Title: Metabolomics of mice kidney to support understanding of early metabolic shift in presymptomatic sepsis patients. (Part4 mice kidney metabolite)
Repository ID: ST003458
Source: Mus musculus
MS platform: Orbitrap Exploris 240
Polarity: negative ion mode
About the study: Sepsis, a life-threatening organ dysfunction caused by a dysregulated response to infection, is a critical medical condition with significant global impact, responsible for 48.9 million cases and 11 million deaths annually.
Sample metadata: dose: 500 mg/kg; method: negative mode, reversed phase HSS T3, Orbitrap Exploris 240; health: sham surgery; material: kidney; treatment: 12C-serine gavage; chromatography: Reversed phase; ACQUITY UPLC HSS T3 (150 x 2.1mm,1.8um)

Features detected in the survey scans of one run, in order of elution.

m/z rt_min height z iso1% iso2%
85.947 2.05 8.7e4 - - -
144.923 2.06 1.5e5 - - -
115.921 2.06 7.0e4 - - -
101.934 2.06 6.3e4 - - -
174.963 2.07 2.3e5 - - -
156.952 2.07 1.1e5 - - -
175.961 2.07 5.5e4 - - -
153.958 2.07 5.2e4 - - -
240.983 2.09 7.8e4 - - -
228.937 2.09 7.6e4 - - -
455.948 2.09 6.5e4 - - -
133.014 2.09 6.4e4 - - -
236.971 2.09 5.5e4 - - -
432.917 2.09 5.4e4 - - -
418.901 2.09 4.6e4 - - -
229.952 2.10 3.6e5 1 11 10
268.978 2.10 3.6e5 1 6 -
187.978 2.10 3.1e5 - - -
183.947 2.10 3.1e5 - - -
188.949 2.10 2.9e5 - - -
185.963 2.10 2.3e5 - - -
144.959 2.10 2.2e5 - - -
227.973 2.10 2.1e5 - - -
203.014 2.10 2.0e5 - - -
221.012 2.10 1.9e5 - - -
87.009 2.10 1.7e5 - - -
201.038 2.10 1.5e5 - - -
71.014 2.10 1.3e5 - - -
376.926 2.10 8.1e4 - - -
115.021 2.10 7.9e4 - - -
375.918 2.10 7.7e4 - - -
201.071 2.10 7.4e4 - - -
267.944 2.10 6.4e4 - - -
196.957 2.10 6.3e4 - - -
266.983 2.10 6.0e4 - - -
203.074 2.10 5.9e4 - - -
306.936 2.10 5.7e4 - - -
218.982 2.10 5.4e4 - - -
312.009 2.10 5.2e4 - - -
420.916 2.11 1.5e5 1 33 -
464.942 2.11 1.2e5 1 33 -
390.906 2.11 7.8e4 - - -
346.880 2.12 2.2e5 1 19 -
229.972 2.12 1.9e5 - - -
233.947 2.12 1.5e5 - - -
332.900 2.12 1.3e5 - - -
535.829 2.12 6.7e4 - - -
189.957 2.12 6.4e4 - - -
410.887 2.12 6.3e4 - - -
143.952 2.12 5.4e4 - - -
322.871 2.12 4.5e4 - - -
377.898 2.13 8.9e4 - - -
186.923 2.13 6.9e4 - - -
392.885 2.13 6.7e4 1 22 -
262.087 2.13 4.6e4 - - -
178.920 2.14 3.0e5 - - -
132.868 2.14 2.9e5 - - -
134.865 2.14 2.3e5 - - -
155.874 2.14 1.3e5 - - -
136.863 2.14 8.7e4 - - -
157.872 2.14 8.6e4 - - -
180.917 2.14 8.4e4 - - -
261.073 2.14 6.1e4 - - -
334.880 2.14 6.1e4 - - -
188.921 2.14 5.6e4 - - -
367.869 2.14 5.0e4 - - -
264.911 2.14 5.0e4 - - -
339.838 2.14 4.9e4 - - -
244.130 2.16 1.9e5 1 11 -
223.918 2.16 1.6e5 - - -
262.909 2.16 1.2e5 - - -
256.911 2.16 8.2e4 - - -
171.896 2.16 6.6e4 - - -
261.910 2.16 4.6e4 - - -
213.889 2.17 3.6e5 - - -
215.886 2.17 2.4e5 - - -
169.899 2.17 9.9e4 - - -
260.909 2.17 8.6e4 - - -
259.910 2.17 7.3e4 - - -
179.928 2.17 7.2e4 - - -
225.915 2.17 5.9e4 - - -
228.099 2.17 4.7e4 - - -
100.934 2.18 1.8e5 - - -
422.896 2.18 5.6e4 - - -
379.877 2.18 4.7e4 - - -
123.902 2.19 7.7e4 - - -
146.046 2.19 5.3e4 - - -
234.934 2.19 4.6e4 - - -
341.984 2.20 1.0e5 - - -
343.981 2.20 6.5e4 - - -
352.013 2.20 5.8e4 - - -
173.093 2.20 5.6e4 - - -
157.968 2.23 2.4e5 - - -
99.926 2.23 1.2e5 - - -
102.934 2.27 7.3e4 - - -
144.923 2.31 2.1e5 - - -
85.947 2.31 1.1e5 - - -
119.908 2.31 1.0e5 - - -
101.934 2.31 9.4e4 - - -
275.919 2.31 8.4e4 - - -
115.921 2.31 7.9e4 - - -
134.895 2.31 6.1e4 - - -
102.934 2.32 7.4e4 - - -
158.908 2.32 6.9e4 - - -
451.905 2.33 3.1e5 1 23 -
282.937 2.33 2.7e5 - - -
442.017 2.33 2.7e5 - - -
293.975 2.33 2.4e5 - - -
304.869 2.33 2.3e5 - - -
348.859 2.33 2.1e5 1 13 -
360.953 2.33 2.1e5 1 11 -
326.964 2.33 1.9e5 - - -
336.992 2.33 1.9e5 - - -
248.976 2.33 1.8e5 - - -
510.005 2.33 1.7e5 - - -
290.987 2.33 1.7e5 - - -
385.983 2.33 1.5e5 - - -
463.999 2.33 1.4e5 - - -
301.982 2.33 1.3e5 1 21 -
157.872 2.33 1.2e5 - - -
232.931 2.33 1.2e5 - - -
233.953 2.33 1.2e5 - - -
283.946 2.33 1.1e5 - - -
273.917 2.33 1.1e5 - - -
614.838 2.33 1.0e5 1 33 -
188.941 2.33 1.0e5 1 13 -
284.934 2.33 9.6e4 - - -
238.948 2.33 9.4e4 - - -
338.971 2.33 9.2e4 - - -
237.055 2.33 9.1e4 - - -
223.924 2.33 8.7e4 - - -
328.960 2.33 7.5e4 - - -
406.959 2.33 7.4e4 - - -
305.944 2.33 6.8e4 - - -
405.899 2.33 6.2e4 - - -
404.980 2.33 5.9e4 - - -
213.918 2.33 5.6e4 - - -
290.971 2.33 5.5e4 - - -
187.861 2.33 5.5e4 - - -
229.937 2.33 5.4e4 - - -
441.876 2.33 5.2e4 - - -
143.952 2.33 5.1e4 - - -
349.867 2.33 5.1e4 - - -
203.890 2.33 4.8e4 - - -
185.947 2.33 4.8e4 - - -
157.931 2.33 4.7e4 - - -
285.942 2.33 4.6e4 - - -
294.962 2.33 4.6e4 - - -
272.909 2.34 3.0e5 - - -
162.839 2.34 2.6e5 - - -
160.842 2.34 2.5e5 - - -
274.906 2.34 2.0e5 - - -
155.874 2.34 1.9e5 - - -
308.885 2.34 1.5e5 - - -
310.882 2.34 1.4e5 - - -
170.833 2.34 1.0e5 - - -
350.924 2.34 9.3e4 - - -
164.836 2.34 8.0e4 - - -
126.881 2.34 7.2e4 - - -
312.879 2.34 5.3e4 - - -
295.915 2.34 4.6e4 - - -
168.836 2.36 5.6e4 - - -
100.934 2.39 2.9e5 - - -
285.874 2.39 1.2e5 - - -
295.903 2.39 1.1e5 - - -
115.004 2.39 1.0e5 - - -
287.871 2.39 7.7e4 - - -
277.842 2.39 6.3e4 - - -
277.937 2.39 5.5e4 - - -
71.014 2.39 5.4e4 - - -
305.932 2.40 9.7e4 - - -
275.845 2.40 7.1e4 - - -
267.908 2.40 5.1e4 - - -
272.173 2.40 4.9e4 - - -
303.913 2.42 8.3e4 - - -
100.934 2.43 3.5e5 - - -
126.881 2.44 8.9e4 - - -
257.914 2.44 6.1e4 - - -
180.900 2.45 1.1e5 - - -
183.848 2.45 5.0e4 - - -
128.878 2.46 5.8e4 - - -
344.866 2.46 4.6e4 - - -
258.182 2.48 1.1e5 1 18 -
123.902 2.49 1.4e5 - - -
134.988 2.49 8.9e4 - - -
136.910 2.49 8.7e4 - - -
231.871 2.49 7.1e4 - - -
181.995 2.49 6.5e4 - - -
134.865 2.50 3.1e5 - - -
155.874 2.50 2.6e5 - - -
229.874 2.50 2.0e5 - - -
157.872 2.50 1.7e5 - - -
136.863 2.50 1.2e5 - - -
265.851 2.50 5.8e4 - - -
256.955 2.50 5.8e4 - - -
208.918 2.50 5.7e4 - - -
203.844 2.50 4.7e4 - - -
163.847 2.51 3.2e5 1 3 30
209.834 2.51 2.8e5 - - -
219.845 2.51 2.3e5 - - -
197.808 2.51 2.3e5 - - -
195.811 2.51 1.8e5 - - -
221.842 2.51 1.6e5 - - -
170.871 2.51 8.7e4 - - -
145.881 2.51 6.6e4 - - -
172.868 2.51 6.4e4 - - -
161.850 2.52 3.2e5 - - -
228.846 2.52 1.1e5 - - -
199.805 2.52 1.1e5 - - -
230.843 2.52 8.1e4 - - -
238.875 2.53 1.4e5 - - -
148.879 2.53 1.2e5 - - -
240.872 2.53 6.8e4 - - -
219.863 2.54 2.1e5 - - -
187.874 2.54 2.1e5 - - -
157.863 2.54 5.1e4 - - -
189.871 2.56 1.6e5 - - -
153.913 2.56 1.4e5 - - -
283.856 2.56 7.9e4 - - -
210.879 2.56 7.5e4 - - -
226.901 2.56 6.5e4 - - -
242.887 2.56 5.5e4 - - -
285.853 2.56 5.3e4 - - -
656.715 2.56 5.2e4 - - -
293.885 2.57 1.1e5 - - -
144.923 2.57 1.0e5 - - -
265.890 2.57 1.0e5 - - -
119.908 2.57 7.1e4 - - -
270.962 2.61 5.4e4 - - -
381.943 2.62 3.7e5 1 12 61
228.968 2.62 3.6e5 1 7 -
256.894 2.62 2.3e5 - - -
227.960 2.62 2.2e5 - - -
210.958 2.62 2.1e5 - - -
208.910 2.62 1.8e5 - - -
311.883 2.62 1.4e5 - - -
256.963 2.62 1.3e5 - - -
275.906 2.62 1.3e5 - - -
250.905 2.62 1.3e5 - - -
257.819 2.62 1.3e5 - - -
244.963 2.62 1.3e5 - - -
234.934 2.62 1.3e5 - - -
439.032 2.62 1.3e5 - - -
210.907 2.62 1.3e5 - - -
286.881 2.62 9.8e4 - - -
330.916 2.62 9.2e4 - - -
313.880 2.62 8.7e4 - - -
260.934 2.62 7.7e4 - - -
246.934 2.62 6.6e4 - - -
212.973 2.62 6.2e4 - - -
270.911 2.62 5.8e4 - - -
366.893 2.62 5.7e4 - - -
277.903 2.62 5.6e4 - - -
268.963 2.62 4.9e4 - - -
343.971 2.62 4.9e4 - - -
217.931 2.63 2.9e5 - - -
262.015 2.63 1.8e5 - - -
302.136 2.63 1.7e5 1 16 -
312.911 2.63 1.6e5 - - -
290.010 2.63 1.5e5 - - -
348.888 2.63 1.4e5 - - -
255.822 2.63 1.2e5 - - -
385.891 2.63 1.1e5 1 25 -
253.908 2.63 1.1e5 - - -
244.004 2.63 1.1e5 - - -
350.885 2.63 1.1e5 - - -
243.062 2.63 8.6e4 - - -
219.928 2.63 8.6e4 - - -
322.940 2.63 7.4e4 - - -
373.890 2.63 6.6e4 - - -
255.905 2.63 6.4e4 - - -
314.908 2.63 4.7e4 - - -
410.922 2.63 4.6e4 - - -
132.868 2.64 3.0e5 - - -
134.865 2.64 2.2e5 - - -
155.874 2.64 1.9e5 - - -
157.872 2.64 1.1e5 - - -
136.863 2.64 9.4e4 - - -
102.934 2.71 7.7e4 - - -
267.887 2.73 5.0e4 - - -
293.885 2.74 1.3e5 - - -
248.903 2.74 9.8e4 - - -
252.916 2.74 7.7e4 - - -
242.887 2.74 6.9e4 - - -
122.894 2.74 6.4e4 - - -
123.902 2.76 1.8e5 - - -
133.907 2.76 1.2e5 - - -
275.919 2.76 1.1e5 - - -
91.912 2.76 8.6e4 - - -
265.890 2.78 1.1e5 - - -
303.913 2.78 9.8e4 - - -
267.146 2.78 8.4e4 - - -
407.908 2.84 5.0e4 1 24 54
295.959 2.85 1.0e5 - - -
305.988 2.85 6.1e4 - - -
263.994 2.85 5.3e4 - - -
291.920 2.86 3.0e5 1 11 -
310.932 2.86 2.7e5 1 9 35
285.931 2.86 2.1e5 1 6 -
323.903 2.86 1.8e5 1 8 90
365.942 2.86 1.6e5 1 12 32
320.961 2.86 9.0e4 - - -
375.971 2.86 8.3e4 - - -
253.965 2.86 7.1e4 - - -
327.897 2.86 5.5e4 - - -
257.043 2.87 5.4e4 - - -
144.923 2.96 1.7e5 1 13 -
173.926 2.96 1.6e5 - - -
85.947 2.96 1.2e5 - - -
119.908 2.96 9.9e4 - - -
101.934 2.96 6.7e4 - - -
115.921 2.96 5.9e4 - - -
99.926 2.96 5.7e4 - - -
134.895 2.97 5.2e4 - - -
145.881 2.99 6.7e4 - - -
102.934 3.01 7.7e4 - - -
311.974 3.09 9.1e4 - - -
332.031 3.09 8.2e4 1 13 -
322.002 3.09 8.1e4 - - -
313.971 3.09 5.0e4 - - -
123.902 3.10 1.7e5 - - -
463.793 3.16 5.2e4 - - -
319.934 3.16 5.0e4 - - -
317.937 3.17 9.6e4 - - -
171.879 3.17 5.5e4 - - -
136.902 3.17 5.1e4 - - -
180.900 3.18 1.1e5 - - -
133.907 3.20 1.3e5 - - -
102.934 3.20 9.2e4 - - -
125.899 3.21 6.3e4 - - -
123.902 3.22 1.8e5 - - -
275.919 3.24 1.1e5 - - -
155.910 3.24 6.6e4 - - -
91.912 3.26 1.1e5 - - -
248.904 3.26 1.1e5 - - -
238.875 3.33 1.7e5 - - -
148.879 3.35 1.2e5 - - -
245.114 3.35 6.8e4 - - -
249.091 3.37 9.1e4 1 14 -
173.987 3.37 7.5e4 - - -
123.902 3.43 1.7e5 - - -
102.934 3.43 8.4e4 - - -
338.859 3.43 5.6e4 - - -
143.884 3.44 1.1e5 - - -
352.853 3.44 8.0e4 - - -
242.887 3.44 7.6e4 - - -
500.784 3.44 4.7e4 1 27 -
244.130 3.48 1.5e5 1 15 -
336.859 3.49 1.1e5 - - -
494.790 3.49 6.0e4 - - -
498.785 3.49 5.7e4 - - -
153.913 3.52 1.8e5 - - -
265.890 3.52 1.2e5 - - -
220.909 3.52 7.6e4 - - -
145.941 3.52 4.8e4 - - -
199.899 3.53 2.1e5 - - -
169.907 3.53 8.0e4 - - -
102.934 3.53 8.0e4 - - -
496.790 3.53 5.9e4 1 29 -
173.093 3.54 2.4e5 1 9 -
203.104 3.54 6.9e4 - - -
122.894 3.56 5.9e4 - - -
465.787 3.57 1.3e5 - - -
257.151 3.57 4.8e4 - - -
133.907 3.58 1.4e5 - - -
656.715 3.58 1.1e5 1 31 17
453.786 3.58 6.1e4 - - -
307.856 3.59 1.3e5 - - -
102.934 3.59 8.8e4 - - -
134.895 3.61 5.0e4 - - -
129.867 3.62 1.8e5 - - -
213.873 3.62 1.2e5 - - -
210.880 3.62 7.8e4 - - -
116.929 3.64 3.4e5 - - -
219.863 3.64 2.0e5 - - -
223.902 3.64 1.4e5 - - -
283.856 3.64 9.8e4 - - -
157.863 3.64 6.2e4 - - -
293.885 3.66 1.5e5 - - -
123.878 3.66 1.3e5 - - -
134.047 3.68 1.8e5 1 6 -
295.882 3.69 4.7e4 - - -
187.874 3.71 2.1e5 - - -
102.934 3.71 6.9e4 - - -
285.853 3.71 5.9e4 - - -
130.936 3.71 4.8e4 - - -
133.907 3.72 1.2e5 - - -
240.872 3.72 6.0e4 - - -
244.130 3.77 3.5e5 1 9 -
237.934 3.78 1.5e5 - - -
303.913 3.78 1.2e5 1 8 -
227.905 3.78 1.1e5 - - -
229.902 3.78 8.0e4 - - -
122.000 3.78 5.5e4 - - -
239.931 3.78 5.2e4 - - -
163.941 3.80 2.5e5 - - -
247.962 3.80 1.3e5 - - -
205.936 3.81 5.8e4 - - -
117.936 3.81 4.7e4 - - -
342.997 3.83 2.7e5 - - -
